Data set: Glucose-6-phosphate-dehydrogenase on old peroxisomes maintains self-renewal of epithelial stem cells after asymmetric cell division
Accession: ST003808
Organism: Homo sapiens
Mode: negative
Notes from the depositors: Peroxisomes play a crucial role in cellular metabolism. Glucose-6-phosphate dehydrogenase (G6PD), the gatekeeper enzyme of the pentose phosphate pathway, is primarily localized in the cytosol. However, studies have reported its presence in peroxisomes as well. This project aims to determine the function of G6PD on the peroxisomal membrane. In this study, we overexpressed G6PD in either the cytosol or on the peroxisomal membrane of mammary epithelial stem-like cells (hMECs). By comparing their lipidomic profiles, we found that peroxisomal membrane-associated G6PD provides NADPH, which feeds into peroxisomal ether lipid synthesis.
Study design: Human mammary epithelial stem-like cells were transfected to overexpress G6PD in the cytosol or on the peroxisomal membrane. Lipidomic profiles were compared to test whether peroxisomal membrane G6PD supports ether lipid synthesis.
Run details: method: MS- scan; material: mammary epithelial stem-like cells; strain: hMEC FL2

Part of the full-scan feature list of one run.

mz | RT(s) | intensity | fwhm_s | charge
591.000 | 39 | 2.4e3 | 25 | -
819.100 | 39 | 1.6e3 | 14 | -
445.100 | 39 | 1.1e3 | 17 | -
431.100 | 45 | 6.7e3 | 22 | -
523.100 | 50 | 2.4e3 | 28 | -
404.000 | 53 | 1.6e3 | 28 | -
797.100 | 59 | 1.1e3 | 25 | -
509.000 | 81 | 8.0e2 | 36 | -
797.000 | 90 | 5.0e2 | 17 | -
404.000 | 93 | 8.4e2 | 28 | -
574.400 | 165 | 8.4e3 | 31 | 1
572.300 | 168 | 3.8e3 | 25 | -
484.300 | 171 | 1.7e3 | 25 | -
641.400 | 171 | 1.4e3 | 22 | -
631.300 | 171 | 6.0e2 | 17 | -
573.300 | 174 | 2.9e4 | 28 | 1
641.300 | 174 | 1.4e3 | 34 | -
621.200 | 174 | 8.4e2 | 31 | -
485.300 | 179 | 2.9e4 | 28 | 1
553.300 | 179 | 1.8e3 | 28 | -
455.100 | 182 | 1.6e3 | 48 | -
553.200 | 202 | 5.7e2 | 17 | -
455.000 | 230 | 4.1e2 | 20 | -
573.300 | 244 | 1.9e3 | 14 | -
573.400 | 261 | 1.1e3 | 20 | -
573.300 | 278 | 8.0e2 | 22 | -
408.300 | 292 | 2.8e3 | 20 | -
455.000 | 407 | 4.2e2 | 20 | -
792.400 | 440 | 3.9e2 | 17 | -
455.000 | 538 | 3.2e2 | 14 | -
594.400 | 569 | 3.8e3 | 11 | -
858.700 | 906 | 6.3e3 | 50 | -
859.700 | 920 | 3.0e3 | 31 | -
858.700 | 1012 | 1.5e3 | 14 | -
764.700 | 1147 | 1.6e3 | 20 | -
519.000 | 1365 | 4.3e2 | 22 | -
402.000 | 1388 | 3.7e2 | 25 | -
520.800 | 1391 | 1.3e3 | 25 | -
400.800 | 1394 | 4.2e2 | 25 | -
656.800 | 1399 | 4.3e2 | 25 | -
588.800 | 1486 | 6.4e2 | 20 | -
400.800 | 1494 | 3.3e2 | 31 | -
402.000 | 1584 | 8.4e2 | 14 | -
520.800 | 1587 | 1.0e3 | 34 | -
452.800 | 1593 | 1.0e3 | 25 | -
468.800 | 1595 | 7.5e2 | 14 | -
